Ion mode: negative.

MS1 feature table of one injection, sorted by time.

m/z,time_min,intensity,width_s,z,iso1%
136.894,14.23,2.1e1,20,-,-
102.942,14.23,1.7e1,4,-,-
112.985,14.23,1.5e1,14,-,-
101.930,14.23,1.3e1,3,-,-
120.903,14.24,9.1e0,3,-,-
135.895,14.24,8.1e0,4,-,-
172.835,14.25,2.6e1,4,-,-
113.927,14.25,1.4e1,3,-,-
494.107,14.25,5.1e0,4,-,-
200.851,14.26,1.9e1,5,-,-
741.463,14.27,2.2e1,9,-,-
109.936,14.27,4.1e0,5,-,-
397.222,14.27,5.1e0,5,-,-
159.870,14.29,7.4e0,9,-,-
263.170,14.29,6.1e0,8,-,-
137.007,14.30,2.1e1,5,-,-
168.842,14.30,1.4e1,6,-,-
210.819,14.30,9.1e0,4,-,-
144.924,14.31,2.1e1,11,-,-
118.923,14.31,1.4e1,8,-,-
797.414,14.31,6.1e0,5,-,-
104.928,14.31,4.1e0,5,-,-
174.865,14.32,1.5e1,6,-,-
705.446,14.33,1.1e1,4,-,-
789.447,14.33,8.1e0,6,-,-
265.155,14.34,6.1e0,3,-,-
135.891,14.35,9.5e0,7,-,-
485.273,14.36,2.5e1,3,-,-
114.934,14.36,1.8e1,9,-,-
300.882,14.36,5.1e0,3,-,-
406.266,14.37,1.0e1,5,-,-
815.499,14.38,2.7e1,9,1,81
174.829,14.38,1.8e1,6,-,-
353.202,14.38,1.1e1,7,-,-
173.879,14.38,4.1e0,5,-,-
170.835,14.38,2.4e1,9,-,-
137.010,14.38,2.2e1,4,-,-
102.929,14.38,1.4e1,4,-,-
197.855,14.38,8.1e0,4,-,-
831.488,14.38,7.1e0,4,-,-
